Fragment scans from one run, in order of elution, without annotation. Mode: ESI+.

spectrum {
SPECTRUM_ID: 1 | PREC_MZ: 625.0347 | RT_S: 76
"mz","rel_int"
"393.9702","0.03"
"413.9787","0.02"
"415.9680","0.04"
"455.9866","0.04"
"475.9929","0.03"
"477.9879","0.05"
"540.0066","0.15"
"541.0053","0.03"
"558.0168","0.06"
"622.0290","1.00"
"623.0335","0.29"
}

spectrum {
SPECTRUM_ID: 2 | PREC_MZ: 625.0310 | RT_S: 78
"mz","rel_int"
"331.9473","0.02"
"393.9688","0.03"
"455.9885","0.03"
"475.9973","0.03"
"477.9861","0.05"
"540.0037","0.15"
"541.0145","0.04"
"558.0146","0.05"
"622.0287","1.00"
"623.0301","0.25"
}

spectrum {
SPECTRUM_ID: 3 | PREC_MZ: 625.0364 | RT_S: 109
"mz","rel_int"
"331.9527","0.02"
"393.9633","0.03"
"413.9800","0.04"
"415.9709","0.03"
"455.9828","0.03"
"475.9939","0.03"
"477.9922","0.03"
"540.0057","0.13"
"558.0126","0.04"
"622.0285","1.00"
"623.0307","0.25"
}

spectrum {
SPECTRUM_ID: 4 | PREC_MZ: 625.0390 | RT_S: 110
"mz","rel_int"
"331.9552","0.02"
"393.9678","0.02"
"415.9751","0.03"
"455.9802","0.02"
"475.9972","0.03"
"477.9873","0.05"
"540.0079","0.13"
"541.0034","0.03"
"558.0157","0.04"
"622.0273","1.00"
"623.0317","0.26"
}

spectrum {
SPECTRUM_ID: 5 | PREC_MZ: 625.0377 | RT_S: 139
"mz","rel_int"
"393.9706","0.04"
"413.9742","0.02"
"415.9690","0.03"
"455.9906","0.03"
"475.9941","0.04"
"477.9895","0.06"
"540.0105","0.14"
"541.0081","0.03"
"558.0161","0.04"
"622.0288","1.00"
"623.0342","0.26"
}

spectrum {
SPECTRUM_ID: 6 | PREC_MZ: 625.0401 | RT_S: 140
"mz","rel_int"
"289.9445","0.03"
"331.9587","0.02"
"393.9688","0.05"
"413.9827","0.02"
"415.9768","0.03"
"455.9829","0.04"
"475.9973","0.02"
"477.9880","0.06"
"540.0041","0.10"
"558.0180","0.05"
"622.0274","1.00"
"623.0294","0.30"
}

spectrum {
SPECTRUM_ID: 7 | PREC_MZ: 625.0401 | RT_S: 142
"mz","rel_int"
"393.9706","0.03"
"455.9807","0.02"
"477.9867","0.06"
"540.0062","0.12"
"541.0068","0.02"
"558.0185","0.05"
"622.0284","1.00"
"623.0286","0.21"
}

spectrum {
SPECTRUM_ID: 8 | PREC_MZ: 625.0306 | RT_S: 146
"mz","rel_int"
"290.9252","0.02"
"331.9510","0.04"
"393.9692","0.02"
"413.9726","0.02"
"415.9726","0.06"
"455.9971","0.03"
"457.9828","0.03"
"475.9890","0.03"
"477.9866","0.08"
"478.9830","0.02"
"540.0072","0.18"
"541.0112","0.03"
"558.0100","0.08"
"559.0220","0.02"
"622.0295","1.00"
"623.0335","0.27"
}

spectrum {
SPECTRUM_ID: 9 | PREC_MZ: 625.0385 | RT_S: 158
"mz","rel_int"
"245.9352","0.02"
"331.9561","0.02"
"393.9690","0.04"
"413.9775","0.03"
"415.9750","0.04"
"455.9899","0.04"
"475.9958","0.03"
"477.9868","0.05"
"540.0027","0.16"
"541.0131","0.02"
"558.0198","0.05"
"622.0281","1.00"
"623.0281","0.23"
}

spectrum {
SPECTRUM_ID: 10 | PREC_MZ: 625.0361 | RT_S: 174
"mz","rel_int"
"331.9590","0.02"
"393.9686","0.04"
"455.9805","0.02"
"475.9899","0.04"
"477.9909","0.05"
"540.0085","0.13"
"558.0201","0.03"
"622.0280","1.00"
"623.0319","0.25"
}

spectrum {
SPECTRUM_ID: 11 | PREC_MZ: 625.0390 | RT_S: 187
"mz","rel_int"
"351.9619","0.02"
"393.9760","0.03"
"413.9776","0.02"
"415.9709","0.02"
"456.0005","0.02"
"475.9945","0.03"
"477.9860","0.07"
"540.0074","0.13"
"558.0207","0.04"
"621.9429","0.02"
"622.0294","1.00"
"623.0303","0.28"
}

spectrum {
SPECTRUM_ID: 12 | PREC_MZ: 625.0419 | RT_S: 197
"mz","rel_int"
"393.9755","0.04"
"413.9723","0.03"
"415.9698","0.03"
"455.9900","0.04"
"475.9949","0.02"
"477.9856","0.05"
"540.0054","0.12"
"541.0065","0.03"
"558.0108","0.05"
"622.0292","1.00"
"623.0289","0.25"
}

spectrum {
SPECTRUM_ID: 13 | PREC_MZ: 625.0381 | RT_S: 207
"mz","rel_int"
"331.9521","0.03"
"393.9697","0.03"
"413.9753","0.03"
"415.9680","0.03"
"455.9864","0.05"
"457.9795","0.02"
"475.9893","0.04"
"477.9875","0.07"
"540.0036","0.16"
"541.0096","0.02"
"558.0048","0.06"
"622.0285","1.00"
"623.0301","0.25"
}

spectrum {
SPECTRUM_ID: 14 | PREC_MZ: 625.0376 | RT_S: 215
"mz","rel_int"
"287.9463","0.03"
"393.9700","0.04"
"413.9762","0.02"
"455.9821","0.03"
"475.9920","0.03"
"477.9856","0.05"
"540.0032","0.13"
"558.0185","0.03"
"621.9359","0.03"
"622.0280","1.00"
"623.0334","0.27"
}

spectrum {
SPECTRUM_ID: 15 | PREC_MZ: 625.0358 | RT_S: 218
"mz","rel_int"
"289.9453","0.02"
"393.9656","0.04"
"414.9799","0.02"
"415.9740","0.03"
"455.9854","0.04"
"475.9942","0.04"
"477.9912","0.08"
"478.9937","0.02"
"540.0054","0.17"
"541.0121","0.03"
"558.0247","0.03"
"622.0308","1.00"
"623.0336","0.26"
}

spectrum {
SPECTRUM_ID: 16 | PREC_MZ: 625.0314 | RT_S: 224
"mz","rel_int"
"331.9501","0.02"
"353.9510","0.02"
"393.9706","0.03"
"413.9761","0.04"
"415.9808","0.02"
"455.9795","0.03"
"475.9937","0.04"
"477.9807","0.04"
"540.0047","0.13"
"541.0054","0.02"
"558.0112","0.05"
"559.0170","0.02"
"622.0269","1.00"
"623.0305","0.29"
}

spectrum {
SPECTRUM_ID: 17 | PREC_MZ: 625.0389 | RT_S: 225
"mz","rel_int"
"331.9551","0.04"
"393.9713","0.05"
"415.9653","0.02"
"455.9850","0.05"
"475.9926","0.04"
"477.9870","0.09"
"540.0048","0.14"
"541.0068","0.03"
"558.0154","0.06"
"559.0140","0.03"
"622.0299","1.00"
"623.0353","0.21"
}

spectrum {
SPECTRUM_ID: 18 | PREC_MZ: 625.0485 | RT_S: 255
"mz","rel_int"
"393.9740","0.04"
"413.9776","0.03"
"455.9882","0.03"
"475.9926","0.05"
"477.9928","0.09"
"540.0067","0.14"
"558.0148","0.03"
"622.0294","1.00"
"623.0312","0.27"
}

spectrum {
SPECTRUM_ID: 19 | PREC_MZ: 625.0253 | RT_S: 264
"mz","rel_int"
"351.9481","0.02"
"393.9721","0.04"
"475.9931","0.04"
"477.9862","0.07"
"540.0023","0.17"
"541.0049","0.04"
"558.0133","0.04"
"622.0301","1.00"
"623.0308","0.30"
}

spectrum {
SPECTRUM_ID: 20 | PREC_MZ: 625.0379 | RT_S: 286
"mz","rel_int"
"331.9469","0.03"
"393.9760","0.03"
"455.9821","0.03"
"457.9810","0.03"
"477.9922","0.07"
"540.0070","0.11"
"541.0005","0.04"
"558.0173","0.03"
"622.0259","1.00"
"623.0306","0.28"
}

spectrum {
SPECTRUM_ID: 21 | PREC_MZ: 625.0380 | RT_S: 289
"mz","rel_int"
"331.9509","0.02"
"351.9621","0.02"
"373.9658","0.02"
"393.9679","0.05"
"415.9697","0.02"
"475.9937","0.04"
"477.9818","0.06"
"540.0068","0.13"
"541.0060","0.03"
"558.0098","0.05"
"622.0276","1.00"
"623.0299","0.26"
}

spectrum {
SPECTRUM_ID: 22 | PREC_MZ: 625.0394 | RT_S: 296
"mz","rel_int"
"331.9491","0.02"
"393.9705","0.04"
"415.9760","0.03"
"455.9874","0.04"
"475.9961","0.03"
"477.9886","0.08"
"540.0022","0.13"
"558.0157","0.07"
"622.0277","1.00"
"623.0356","0.30"
}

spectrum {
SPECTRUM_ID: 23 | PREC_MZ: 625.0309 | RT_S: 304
"mz","rel_int"
"331.9489","0.02"
"393.9737","0.04"
"413.9799","0.02"
"415.9774","0.04"
"455.9809","0.02"
"475.9944","0.04"
"477.9891","0.06"
"540.0071","0.15"
"541.0057","0.03"
"558.0245","0.03"
"622.0301","1.00"
"623.0327","0.28"
}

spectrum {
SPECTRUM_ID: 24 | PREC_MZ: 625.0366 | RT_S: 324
"mz","rel_int"
"290.9247","0.02"
"393.9687","0.04"
"415.9706","0.02"
"455.9868","0.04"
"475.9934","0.03"
"477.9885","0.07"
"540.0027","0.11"
"541.0084","0.03"
"558.0168","0.03"
"622.0298","1.00"
"623.0352","0.23"
}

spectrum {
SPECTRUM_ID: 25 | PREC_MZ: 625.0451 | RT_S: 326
"mz","rel_int"
"331.9531","0.03"
"393.9679","0.03"
"415.9723","0.02"
"455.9865","0.04"
"475.9997","0.02"
"477.9846","0.06"
"478.9906","0.02"
"540.0046","0.11"
"558.0158","0.06"
"621.9061","0.02"
"622.0316","1.00"
"623.0298","0.29"
}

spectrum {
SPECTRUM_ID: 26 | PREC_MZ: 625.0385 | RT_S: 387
"mz","rel_int"
"271.9305","0.02"
"331.9564","0.02"
"393.9722","0.03"
"413.9702","0.02"
"455.9896","0.03"
"476.0012","0.04"
"477.9871","0.06"
"540.0086","0.11"
"541.0110","0.03"
"558.0171","0.04"
"622.0294","1.00"
"623.0350","0.24"
}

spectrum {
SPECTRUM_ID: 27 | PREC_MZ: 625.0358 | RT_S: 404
"mz","rel_int"
"125.9912","0.03"
"290.9164","0.02"
"393.9785","0.04"
"415.9747","0.03"
"455.9852","0.03"
"475.9950","0.03"
"477.9848","0.06"
"540.0060","0.16"
"541.0110","0.04"
"558.0186","0.07"
"622.0289","1.00"
"623.0343","0.28"
}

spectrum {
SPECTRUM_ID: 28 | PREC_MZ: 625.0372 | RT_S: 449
"mz","rel_int"
"290.9261","0.02"
"331.9582","0.03"
"393.9683","0.05"
"394.9723","0.02"
"415.9735","0.02"
"455.9923","0.04"
"457.9960","0.02"
"475.9921","0.04"
"477.9987","0.04"
"478.9652","0.02"
"539.9480","0.02"
"540.0092","0.20"
"541.0089","0.04"
"558.0115","0.04"
"622.0295","1.00"
"623.0332","0.30"
}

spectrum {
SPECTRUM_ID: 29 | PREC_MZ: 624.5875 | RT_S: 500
"mz","rel_int"
"289.9407","0.02"
"291.9426","0.02"
"331.9499","0.04"
"353.9611","0.02"
"393.9694","0.04"
"413.9741","0.06"
"415.9718","0.03"
"455.9871","0.03"
"458.0028","0.02"
"475.9869","0.03"
"477.9893","0.04"
"540.0090","0.15"
"541.0091","0.02"
"558.0164","0.03"
"622.0283","1.00"
"623.0325","0.25"
}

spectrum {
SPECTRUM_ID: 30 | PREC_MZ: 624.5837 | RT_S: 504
"mz","rel_int"
"204.9789","0.04"
"289.9344","0.02"
"290.9351","0.02"
"329.9576","0.02"
"331.9537","0.03"
"393.9683","0.04"
"415.9746","0.03"
"455.9843","0.03"
"475.9975","0.05"
"477.9882","0.10"
"540.0082","0.20"
"541.0172","0.03"
"558.0159","0.02"
"621.9644","0.07"
"622.0285","1.00"
"623.0383","0.21"
}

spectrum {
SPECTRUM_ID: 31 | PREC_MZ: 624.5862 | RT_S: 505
"mz","rel_int"
"289.9423","0.03"
"331.9512","0.03"
"349.9630","0.03"
"353.9641","0.03"
"393.9676","0.02"
"413.9792","0.03"
"415.9687","0.03"
"455.9870","0.04"
"475.9937","0.03"
"477.9944","0.06"
"540.0057","0.12"
"558.0112","0.07"
"602.0247","0.02"
"622.0300","1.00"
"623.0331","0.19"
}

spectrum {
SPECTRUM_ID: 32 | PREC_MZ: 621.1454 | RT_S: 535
"mz","rel_int"
"93.0670","0.06"
"109.0977","0.06"
"137.0617","0.06"
"167.9988","0.06"
"274.9402","0.09"
"286.9482","0.06"
"287.9440","0.08"
"331.9473","0.09"
"349.9667","0.08"
"351.9695","0.08"
"352.9548","0.06"
"354.9347","0.07"
"373.9678","0.13"
"392.0349","0.07"
"393.9738","0.26"
"411.9878","0.09"
"413.9777","0.16"
"415.9782","0.20"
"455.9832","0.20"
"457.9729","0.11"
"475.9340","0.12"
"475.9916","0.43"
"477.9414","0.07"
"477.9957","0.27"
"540.0093","1.00"
"541.0119","0.09"
"541.0543","0.07"
"558.0129","0.37"
}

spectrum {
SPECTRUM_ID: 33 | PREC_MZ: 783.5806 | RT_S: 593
"mz","rel_int"
"86.0991","0.05"
"99.0803","0.05"
"101.0902","0.05"
"103.0755","0.06"
"117.0905","0.05"
"147.1014","0.06"
"157.1196","0.09"
"173.1190","0.06"
"184.0725","1.00"
"190.9030","0.16"
"218.0541","0.07"
"224.0656","0.05"
"233.1681","0.17"
"291.1684","0.05"
"358.8003","0.05"
"365.1343","0.05"
}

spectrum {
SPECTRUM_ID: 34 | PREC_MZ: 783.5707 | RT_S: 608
"mz","rel_int"
"117.0927","0.21"
"147.0991","0.11"
"165.1140","0.07"
"173.1214","0.09"
"175.1371","0.16"
"184.0721","1.00"
"214.1511","0.06"
"268.8202","0.06"
"301.7944","0.06"
}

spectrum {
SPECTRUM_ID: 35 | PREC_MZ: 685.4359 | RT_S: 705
"mz","rel_int"
"80.9452","0.03"
"99.0789","0.02"
"120.0042","0.02"
"193.0878","0.02"
"206.8941","0.02"
"216.8891","0.02"
"216.9193","0.02"
"218.9217","0.03"
"254.8154","0.03"
"284.9177","0.02"
"296.9114","0.02"
"308.9691","0.02"
"332.8258","0.02"
"440.1941","0.02"
"683.4206","0.02"
"685.4362","1.00"
}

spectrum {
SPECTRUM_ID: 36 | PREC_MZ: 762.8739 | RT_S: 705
"mz","rel_int"
"97.0667","0.07"
"101.0294","0.06"
"101.0714","1.00"
"102.0675","0.06"
"115.0734","0.15"
"117.0908","0.13"
"134.9984","0.08"
"157.1048","0.11"
"157.1237","0.08"
"175.1318","0.14"
"177.1170","0.07"
"216.9154","0.13"
"226.9466","0.06"
"233.1719","0.13"
"247.8215","0.06"
"251.1786","0.07"
"291.2115","0.12"
"305.8695","0.06"
"313.1873","0.08"
"326.9617","0.06"
"380.2600","0.10"
"411.2758","0.07"
"447.2877","0.08"
"505.3303","0.13"
"554.8479","0.06"
"563.3690","0.07"
"574.8778","0.06"
"680.4955","0.08"
}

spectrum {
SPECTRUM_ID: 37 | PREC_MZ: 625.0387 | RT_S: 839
"mz","rel_int"
"331.9490","0.02"
"393.9742","0.02"
"413.9761","0.02"
"415.9667","0.02"
"455.9886","0.03"
"475.9975","0.04"
"477.9898","0.04"
"540.0039","0.14"
"541.0151","0.02"
"558.0199","0.05"
"622.0286","1.00"
"623.0324","0.25"
}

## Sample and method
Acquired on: maXis
Study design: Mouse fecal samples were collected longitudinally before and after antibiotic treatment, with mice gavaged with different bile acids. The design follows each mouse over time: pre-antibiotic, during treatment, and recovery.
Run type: blank
Method: maXis qTOF, LC-MS/MS
Project: Antibiotic Mice Gavage Fecal Longitudinal Study
Tags: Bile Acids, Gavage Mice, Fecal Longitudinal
